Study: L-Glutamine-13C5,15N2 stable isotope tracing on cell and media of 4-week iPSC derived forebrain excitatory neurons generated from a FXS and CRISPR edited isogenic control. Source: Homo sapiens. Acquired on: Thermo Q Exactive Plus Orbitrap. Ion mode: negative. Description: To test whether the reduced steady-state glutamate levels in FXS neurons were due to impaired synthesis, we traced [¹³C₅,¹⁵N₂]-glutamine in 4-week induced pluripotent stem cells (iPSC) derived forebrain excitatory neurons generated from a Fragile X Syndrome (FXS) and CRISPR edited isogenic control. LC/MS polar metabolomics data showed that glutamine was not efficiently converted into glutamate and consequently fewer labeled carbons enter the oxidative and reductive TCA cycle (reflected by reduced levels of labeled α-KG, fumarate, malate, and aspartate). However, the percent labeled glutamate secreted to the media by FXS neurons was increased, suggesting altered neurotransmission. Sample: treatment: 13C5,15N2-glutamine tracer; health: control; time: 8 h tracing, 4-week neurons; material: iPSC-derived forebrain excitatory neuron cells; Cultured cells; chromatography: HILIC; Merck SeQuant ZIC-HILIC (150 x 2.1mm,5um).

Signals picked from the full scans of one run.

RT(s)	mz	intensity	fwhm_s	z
796	218.104	1.0e5	32	-
796	158.054	9.1e4	16	-
796	117.055	9.0e4	179	-
796	239.069	8.4e4	5	-
796	258.100	8.2e4	10	-
796	149.082	8.1e4	19	-
796	121.059	7.9e4	55	-
796	171.031	7.1e4	10	-
796	285.111	6.3e4	9	-
796	139.062	6.3e4	10	-
796	226.109	6.1e4	9	-
797	241.084	1.8e5	9	1
797	243.100	1.7e5	9	-
797	230.105	1.7e5	10	-
797	232.084	1.6e5	14	-
797	239.105	1.4e5	6	-
797	237.089	1.4e5	9	-
797	224.094	1.2e5	9	1
797	253.085	1.1e5	9	-
797	223.074	9.6e4	12	-
797	251.105	9.2e4	7	-
797	252.100	8.0e4	9	-
797	254.105	6.3e4	7	-
797	266.116	6.2e4	7	-
797	238.073	6.1e4	10	-
798	216.089	4.3e5	13	-
798	198.078	4.2e5	69	-
798	214.073	4.0e5	25	-
798	184.062	3.6e5	22	-
798	188.057	3.4e5	23	-
798	228.089	3.3e5	12	-
798	225.089	2.6e5	9	-
798	200.094	2.4e5	25	-
798	213.089	2.4e5	26	-
798	156.056	2.4e5	62	-
798	159.030	2.3e5	68	-
798	172.051	2.2e5	13	-
798	155.035	2.2e5	12	-
798	142.040	2.0e5	19	-
798	217.073	1.9e5	68	-
798	199.073	1.8e5	24	-
798	226.073	1.8e5	12	-
798	229.084	1.7e5	9	-
798	240.089	1.7e5	9	-
798	185.046	1.7e5	10	-
798	182.047	1.6e5	35	-
798	148.062	1.5e5	27	-
798	212.057	1.4e5	20	-
798	144.019	1.3e5	14	-
798	207.088	1.3e5	32	-
798	267.100	1.3e5	6	-
798	192.077	1.2e5	13	-
798	146.046	1.2e5	19	-
798	220.084	1.2e5	6	-
798	246.100	1.2e5	5	-
798	186.067	1.1e5	40	-
798	231.089	1.1e5	6	-
798	206.068	1.1e5	10	-
798	119.043	1.1e5	9	-
798	257.116	1.0e5	7	-
798	164.065	1.0e5	17	-
798	282.111	1.0e5	9	-
798	271.095	1.0e5	9	-
798	227.069	1.0e5	5	-
798	227.105	1.0e5	4	-
798	182.056	9.9e4	43	-
798	172.070	9.9e4	30	-
798	215.068	9.4e4	13	-
798	269.116	9.2e4	13	-
798	242.068	8.7e4	6	-
798	259.095	8.6e4	7	-
798	229.073	8.3e4	6	-
798	151.070	7.9e4	7	-
798	176.065	7.9e4	14	-
798	207.052	7.9e4	6	-
798	249.090	7.9e4	7	-
798	186.041	7.9e4	12	-
798	121.003	7.7e4	14	-
798	160.070	7.7e4	19	-
798	273.111	7.6e4	12	-
798	190.081	7.6e4	7	-
798	227.094	7.6e4	6	-
798	124.014	7.2e4	6	-
798	270.111	7.1e4	6	-
798	174.030	6.7e4	16	-
798	123.066	6.7e4	20	-
798	268.096	6.6e4	9	-
798	122.043	6.3e4	17	-
798	233.068	6.3e4	6	-
798	156.041	5.9e4	6	-
798	82.945	5.8e4	14	-
798	233.104	5.6e4	7	-
798	270.100	5.6e4	6	-
799	173.957	2.6e5	279	-
799	301.051	1.6e5	42	-
799	129.030	7.1e4	6	-
799	97.028	6.8e4	16	-
801	76.003	1.4e5	40	-
801	84.019	1.3e5	22	-
801	115.014	9.2e4	37	-
801	119.035	8.5e4	13	-
801	109.003	8.5e4	17	-
801	139.014	7.8e4	29	-
801	72.992	7.7e4	22	-
801	110.071	7.1e4	79	-
801	168.077	6.8e4	38	-
801	101.034	6.4e4	9	-
801	127.014	6.3e4	42	-
801	151.039	6.0e4	23	-
801	92.013	6.0e4	19	-
801	102.018	6.0e4	14	-
801	112.003	5.8e4	6	-
805	131.070	5.9e4	6	-
808	158.054	7.6e4	12	-
808	119.035	6.5e4	9	-
808	192.089	5.9e4	6	-
809	217.084	8.1e4	22	-
809	155.946	7.2e4	35	-
809	198.954	6.2e4	16	-
811	164.115	9.0e4	357	-
811	106.048	6.7e4	20	-
812	109.076	6.3e4	20	-
814	174.030	6.3e4	23	-
814	149.071	5.8e4	16	-
814	126.904	5.7e4	41	-
818	272.884	8.9e4	36	-
818	162.055	5.8e4	16	-
819	135.038	7.1e4	16	-
819	165.019	6.7e4	25	-
819	119.035	6.3e4	6	-
821	170.072	6.4e4	6	-
824	117.020	2.3e5	12	-
824	237.871	1.1e5	155	-
824	84.019	7.4e4	12	-
825	136.039	7.8e4	85	-
825	164.057	7.6e4	42	-
825	216.052	7.3e4	9	-
825	119.035	7.1e4	9	-
825	129.045	7.0e4	6	-
825	123.067	6.9e4	10	-
825	145.040	6.8e4	9	-
825	92.013	6.8e4	6	-
825	281.116	6.6e4	4	-
825	204.052	6.5e4	7	-
825	279.100	6.4e4	4	1
825	245.079	6.3e4	6	-
825	238.085	6.3e4	6	-
825	176.065	6.1e4	9	-
825	264.101	6.0e4	16	-
825	207.052	5.8e4	16	-
825	296.127	5.8e4	4	-
825	190.081	5.7e4	9	-
827	194.939	7.3e4	30	-
828	109.003	6.0e4	9	-
830	109.076	6.0e4	9	-
831	131.070	6.6e4	25	-
831	208.934	5.9e4	9	-
833	172.976	6.5e4	12	-
835	118.004	1.4e5	20	-
835	119.035	8.5e4	7	-
835	257.080	7.0e4	6	-
835	90.026	6.5e4	30	-
835	92.013	5.7e4	7	-
837	94.003	4.0e5	19	-
837	117.020	3.5e5	7	-
837	76.003	2.9e5	6	-
837	160.062	2.7e5	19	-
837	104.024	1.5e5	20	-
837	115.014	1.5e5	20	-
837	123.030	1.5e5	30	-
837	97.003	1.1e5	22	-
837	137.054	1.1e5	19	-
837	72.992	1.0e5	23	-
837	194.057	9.7e4	36	-
837	174.041	9.5e4	72	-
837	93.000	9.0e4	148	-
837	129.030	8.4e4	17	-
837	127.014	8.1e4	22	-
837	139.014	7.9e4	20	-
837	85.039	6.7e4	9	-
837	148.961	6.5e4	14	-
837	122.043	6.1e4	19	-
838	74.992	2.8e5	87	-
838	151.039	5.7e4	29	-
841	117.020	3.5e5	4	-
841	242.105	1.7e5	4	-
841	140.965	1.4e5	145	-
841	215.093	1.4e5	48	-
841	201.089	1.1e5	25	-
841	119.035	1.1e5	6	-
841	158.054	1.0e5	19	-
841	132.031	9.9e4	10	-
841	256.084	8.5e4	7	-
841	231.100	8.4e4	7	-
841	221.068	8.3e4	10	-
841	186.041	8.3e4	30	-
841	188.082	8.3e4	13	-
841	131.043	8.1e4	43	-
841	283.095	7.8e4	4	-
841	181.051	7.3e4	9	-
